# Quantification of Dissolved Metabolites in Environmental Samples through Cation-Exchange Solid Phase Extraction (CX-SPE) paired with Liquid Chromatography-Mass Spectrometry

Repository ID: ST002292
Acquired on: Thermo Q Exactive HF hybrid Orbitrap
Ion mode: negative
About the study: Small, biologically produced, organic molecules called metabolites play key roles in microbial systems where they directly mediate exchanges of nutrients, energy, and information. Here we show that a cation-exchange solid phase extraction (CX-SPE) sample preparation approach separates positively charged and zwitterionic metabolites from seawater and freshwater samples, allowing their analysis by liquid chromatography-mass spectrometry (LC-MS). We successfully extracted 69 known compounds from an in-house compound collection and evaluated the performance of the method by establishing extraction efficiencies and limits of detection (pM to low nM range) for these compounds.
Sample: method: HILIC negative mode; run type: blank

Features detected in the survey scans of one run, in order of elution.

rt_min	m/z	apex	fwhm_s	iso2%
8.78	61.004	7.3e4	10	-
8.80	200.094	2.6e5	5	-
8.80	79.956	2.4e5	30	-
8.80	156.996	2.3e5	4	-
8.80	108.019	2.3e5	4	-
8.80	179.057	2.0e5	4	-
8.80	114.935	2.0e5	8	-
8.80	65.997	1.7e5	5	-
8.80	84.019	1.4e5	4	-
8.80	212.133	6.6e4	31	-
8.80	93.020	6.2e4	3	-
8.80	61.010	5.0e4	22	-
8.80	393.010	4.5e4	228	-
8.80	136.862	3.7e4	22	-
8.81	214.080	2.4e5	77	-
8.81	105.018	1.2e5	15	-
8.81	162.959	9.3e4	47	-
8.81	392.997	3.9e4	204	-
8.81	100.960	3.8e4	22	-
8.83	120.959	2.4e5	11	-
8.84	155.946	1.4e5	49	-
8.84	118.050	5.7e4	46	-
8.84	159.968	5.3e4	7	-
8.84	138.985	4.6e4	7	-
8.84	222.964	4.3e4	12	-
8.84	349.075	3.7e4	7	-
8.86	61.005	4.0e4	6	-
8.89	215.010	6.1e4	13	-
8.89	76.987	5.0e4	8	-
8.89	237.090	4.1e4	7	-
8.89	123.067	4.0e4	9	-
8.92	132.029	1.1e5	18	-
8.92	113.060	7.0e4	25	-
8.92	61.036	6.3e4	14	-
8.94	156.066	4.0e4	17	-
8.95	310.903	7.2e4	47	-
8.95	139.975	4.7e4	47	-
8.95	102.019	3.9e4	18	-
8.98	149.045	1.5e5	11	-
8.98	312.012	1.2e5	85	-
8.98	82.960	4.1e4	36	-
8.98	395.091	3.7e4	8	-
9.00	124.001	4.9e4	22	-
9.02	127.075	2.2e5	18	-
9.02	156.943	1.1e5	50	-
9.02	243.100	5.9e4	9	-
9.02	61.027	5.6e4	11	-
9.02	94.962	5.4e4	20	-
9.02	204.089	4.5e4	10	-
9.02	158.054	3.9e4	12	-
9.03	174.954	2.5e5	49	-
9.03	176.997	2.2e5	7	-
9.03	122.967	2.0e5	129	-
9.03	102.055	1.3e5	120	-
9.03	230.013	7.1e4	10	-
9.03	172.069	5.0e4	22	-
9.05	141.000	1.4e5	38	-
9.05	174.961	5.9e4	79	-
9.05	94.963	4.7e4	18	-
9.08	292.892	6.6e4	52	-
9.09	68.013	2.6e5	9	-
9.09	122.035	2.0e5	8	-
9.09	108.019	1.3e5	7	-
9.09	149.046	1.1e5	9	-
9.09	84.027	6.6e4	10	-
9.09	131.009	4.4e4	6	-
9.09	94.040	4.1e4	8	-
9.12	123.901	1.8e5	148	-
9.12	125.899	6.4e4	32	-
9.12	227.098	4.7e4	23	-
9.14	61.116	1.0e5	7	-
9.14	94.004	5.2e4	8	-
9.14	104.024	4.9e4	30	-
9.14	79.029	4.1e4	8	-
9.17	61.027	6.9e4	13	-
9.17	157.025	3.9e4	8	-
9.19	224.013	2.6e5	15	-
9.19	287.912	1.3e5	17	-
9.19	306.013	6.1e4	10	-
9.19	99.044	4.1e4	10	-
9.19	170.833	4.1e4	14	-
9.20	93.044	1.0e5	8	-
9.20	76.958	7.5e4	14	-
9.20	158.072	4.2e4	11	-
9.20	217.072	3.7e4	14	-
9.22	171.831	2.2e5	13	-
9.22	74.961	1.8e5	13	-
9.22	136.891	1.0e5	8	-
9.22	226.010	9.2e4	16	-
9.22	130.956	7.3e4	7	-
9.22	312.909	6.5e4	7	-
9.23	98.966	3.3e5	10	-
9.23	132.867	3.2e5	11	-
9.23	140.071	2.8e5	55	-
9.23	134.864	2.7e5	13	-
9.23	215.056	1.4e5	9	-
9.23	136.862	9.6e4	14	-
9.23	212.928	9.5e4	10	-
9.23	336.899	8.2e4	8	-
9.23	304.016	7.7e4	7	-
